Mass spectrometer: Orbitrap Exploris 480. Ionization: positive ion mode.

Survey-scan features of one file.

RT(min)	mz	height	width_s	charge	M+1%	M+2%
0.50	423.848	5.4e4	9	-	-	-
0.50	405.270	5.0e4	9	-	-	-
0.50	422.398	4.5e4	9	-	-	-
0.50	413.354	4.5e4	9	-	-	-
0.50	437.325	4.1e4	9	-	-	-
0.51	438.197	3.2e5	9	-	-	-
0.51	428.374	2.3e5	9	-	-	-
0.51	430.243	2.1e5	9	1	18	36
0.51	447.170	1.4e5	9	-	-	-
0.51	437.376	1.2e5	9	1	31	-
0.51	408.305	8.1e4	9	-	-	-
0.51	443.303	7.1e4	9	1	26	-
0.51	449.220	6.1e4	9	-	-	-
0.51	423.361	5.8e4	9	-	-	-
0.51	403.293	5.4e4	9	1	28	24
0.51	403.357	4.7e4	9	-	-	-
0.51	432.279	4.5e4	9	-	-	-
0.51	411.361	4.0e4	3	-	-	-
0.52	439.203	1.9e6	9	1	30	5
0.52	415.211	1.6e6	9	-	-	-
0.52	414.215	1.0e6	9	-	-	-
0.52	447.344	7.6e5	9	1	27	8
0.52	409.331	7.2e5	9	-	-	-
0.52	417.255	6.0e5	9	-	-	-
0.52	430.376	5.6e5	9	-	-	-
0.52	441.308	4.2e5	9	-	-	-
0.52	439.291	3.5e5	9	-	-	-
0.52	425.361	2.8e5	9	-	-	-
0.52	447.225	1.6e5	9	-	-	-
0.52	427.359	1.2e5	9	-	-	-
0.52	429.299	1.2e5	9	-	-	-
0.52	435.256	8.7e4	9	-	-	-
0.52	417.160	7.8e4	9	-	-	-
0.52	419.276	5.6e4	9	-	-	-
0.52	423.310	5.6e4	9	-	-	-
0.52	425.376	5.1e4	9	-	-	-
0.56	492.881	2.3e5	9	-	-	-
0.56	466.535	2.2e5	9	-	-	-
0.56	455.313	1.1e5	9	-	-	-
0.56	469.330	4.9e4	9	-	-	-
0.56	493.243	4.6e4	9	-	-	-
0.57	466.397	1.7e5	9	-	-	-
0.57	464.850	1.6e5	9	-	-	-
0.57	489.393	1.4e5	9	-	-	-
0.57	482.361	1.1e5	9	-	-	-
0.57	457.350	9.5e4	9	-	-	-
0.57	498.239	8.4e4	9	-	-	-
0.57	469.444	5.3e4	9	-	-	-
0.57	491.910	4.8e4	9	-	-	-
0.57	473.363	4.6e4	9	-	-	-
0.58	485.112	5.2e4	9	-	-	-
0.58	481.925	4.4e4	9	-	-	-
0.58	481.262	3.9e4	9	-	-	-
0.59	457.286	1.6e5	9	-	-	-
0.59	480.514	1.2e5	9	1	40	-
0.59	481.889	8.4e4	9	1	34	-
0.59	493.883	6.0e4	9	-	-	-
0.59	480.550	5.6e4	9	-	-	-
0.59	480.340	5.3e4	9	-	-	-
0.59	495.390	5.2e4	9	-	-	-
0.61	495.569	2.0e5	9	-	-	-
0.61	494.919	6.5e4	9	-	-	-
0.61	475.898	4.7e4	9	-	-	-
0.62	494.428	3.2e5	9	-	-	-
0.62	474.873	2.2e5	9	-	-	-
0.62	469.386	8.8e4	9	-	-	-
0.62	469.416	8.6e4	9	-	-	-
0.62	476.259	8.3e4	9	-	-	-
0.62	477.305	8.0e4	9	-	-	-
0.62	450.871	6.5e4	9	-	-	-
0.62	462.855	4.1e4	9	-	-	-
0.63	495.303	1.4e5	9	-	-	-
0.63	497.238	8.2e4	9	-	-	-
0.63	482.428	6.0e4	9	-	-	-
0.63	497.894	5.9e4	9	-	-	-
0.63	492.249	5.5e4	9	-	-	-
0.63	451.362	4.7e4	9	-	-	-
0.64	496.444	9.7e5	9	-	-	-
0.64	473.275	4.0e5	9	-	-	-
0.64	495.941	2.5e5	9	-	-	-
0.64	467.947	1.7e5	9	1	27	-
0.64	458.349	8.9e4	9	-	-	-
0.64	461.900	7.1e4	9	-	-	-
0.64	491.947	5.4e4	9	-	-	-
0.64	499.892	4.8e4	9	-	-	-
0.64	465.952	4.7e4	9	-	-	-
0.64	459.325	4.6e4	9	-	-	-
0.64	490.886	4.4e4	9	-	-	-
0.65	456.337	1.7e5	9	-	-	-
0.65	498.275	1.1e5	9	-	-	-
0.65	463.286	9.0e4	9	-	-	-
0.65	453.357	7.4e4	9	-	-	-
0.65	484.472	6.4e4	9	1	41	-
0.65	475.875	5.2e4	9	-	-	-
0.65	467.335	4.3e4	9	-	-	-
0.67	473.318	1.7e6	9	1	31	7
0.67	462.352	1.3e6	9	-	-	-
0.67	465.393	4.7e5	9	-	-	-
0.67	489.358	2.3e5	9	1	35	-
0.67	487.333	1.9e5	9	1	38	-
0.67	495.977	1.6e5	9	1	26	-
0.67	494.393	1.4e5	9	-	-	-
0.67	480.282	1.1e5	9	-	-	-
0.67	457.329	1.1e5	9	-	-	-
0.67	495.217	9.3e4	9	-	-	-
0.67	485.275	9.3e4	9	-	-	-
0.67	469.207	9.2e4	9	-	-	-
0.67	491.873	8.4e4	9	-	-	-
0.67	463.319	5.9e4	9	-	-	-
0.67	495.226	4.9e4	9	-	-	-
0.67	484.292	3.9e4	9	-	-	-
0.68	494.565	4.8e5	9	-	-	-
0.68	465.358	1.8e5	9	1	31	-
0.68	483.863	1.5e5	9	-	-	-
0.68	485.362	1.4e5	9	1	44	-
0.68	468.440	1.2e5	9	-	-	-
0.68	477.252	1.1e5	9	1	35	-
0.68	479.410	1.0e5	9	1	46	-
0.68	469.365	8.0e4	9	-	-	-
0.68	464.382	7.6e4	9	-	-	-
0.68	471.238	7.6e4	9	-	-	-
0.68	453.298	7.2e4	9	-	-	-
0.68	465.894	6.6e4	9	-	-	-
0.68	498.876	6.5e4	9	-	-	-
0.68	489.316	6.0e4	5	-	-	-
0.68	499.311	5.2e4	9	-	-	-
0.68	464.346	4.8e4	9	-	-	-
0.68	473.875	4.5e4	9	-	-	-
0.68	464.307	4.1e4	8	-	-	-
0.68	496.422	4.0e4	9	-	-	-
0.69	480.866	2.4e6	9	1	17	-
0.69	467.374	6.8e5	9	-	-	-
0.69	479.389	5.9e5	9	-	-	-
0.69	475.363	3.0e5	9	-	-	-
0.69	459.356	3.0e5	9	-	-	-
0.69	475.257	2.9e5	9	-	-	-
0.69	492.377	1.6e5	9	-	-	-
0.69	483.366	8.2e4	9	-	-	-
0.69	487.298	8.2e4	9	1	32	-
0.69	477.426	7.9e4	9	2	41	-
0.69	497.343	7.0e4	9	-	-	-
0.69	451.341	5.4e4	9	-	-	-
0.69	474.348	4.1e4	9	-	-	-
0.72	537.879	5.4e7	9	1	21	5
0.72	507.329	2.5e5	9	-	-	-
0.72	540.447	1.6e5	9	-	-	-
0.72	520.336	1.5e5	9	-	-	-
0.74	535.883	1.1e7	9	1	19	-
0.74	517.371	4.1e5	9	-	-	-
0.74	532.408	4.0e5	9	-	-	-
0.74	527.930	2.5e5	9	-	-	-
0.74	505.926	1.3e5	8	2	87	-
0.75	537.535	7.6e6	9	-	-	-
0.75	508.545	6.1e5	9	-	-	-
0.75	538.918	4.9e5	6	-	-	-
0.75	523.936	4.7e5	9	1	29	-
0.75	509.884	3.3e5	9	-	-	-
0.75	503.894	2.1e5	9	1	42	-
0.75	513.415	1.3e5	8	-	-	-
0.75	519.905	1.2e5	9	-	-	-
0.76	509.456	1.0e6	9	-	-	-
0.76	522.597	7.4e5	9	-	-	-
0.76	540.534	4.4e5	9	1	40	-
0.76	507.440	3.8e5	9	-	-	-
0.76	549.414	2.3e5	9	-	-	-
0.76	549.899	1.9e5	9	-	-	-
0.76	500.301	1.4e5	9	-	-	-
0.76	536.438	1.3e5	9	-	-	-
0.76	516.376	1.3e5	4	-	-	-
0.76	545.310	8.1e4	5	-	-	-
0.77	546.399	7.1e5	9	-	-	-
0.77	537.824	3.6e5	9	-	-	-
0.77	513.393	1.6e5	9	-	-	-
0.77	533.528	1.3e5	8	-	-	-
0.77	548.438	1.1e5	9	-	-	-
0.78	538.492	1.5e6	9	-	-	-
0.78	505.890	9.2e5	9	2	34	-
0.78	535.508	8.2e5	9	-	-	-
0.78	505.389	8.0e5	9	1	39	-
0.78	539.542	5.8e5	9	-	-	-
0.78	531.889	3.5e5	9	-	-	-
0.78	538.592	2.4e5	9	-	-	-
0.78	512.415	2.1e5	9	-	-	-
0.78	521.868	2.1e5	9	-	-	-
0.78	542.490	1.8e5	9	-	-	-
0.78	509.504	1.8e5	9	-	-	-
0.78	501.855	1.4e5	9	-	-	-
0.78	501.464	9.7e4	5	-	-	-
0.80	524.371	2.0e6	9	1	33	-
0.80	536.576	8.5e5	9	-	-	-
0.80	544.441	6.3e5	9	-	-	-
0.80	541.872	4.4e5	9	-	-	-
0.80	531.440	4.0e5	9	-	-	-
0.80	502.375	3.9e5	9	-	-	-
0.80	508.407	2.7e5	9	-	-	-
0.80	535.219	2.4e5	9	-	-	-
0.80	542.429	2.0e5	9	-	-	-
0.80	533.383	1.7e5	9	-	-	-
0.80	523.973	1.6e5	9	-	-	-
0.80	501.394	1.6e5	9	-	-	-
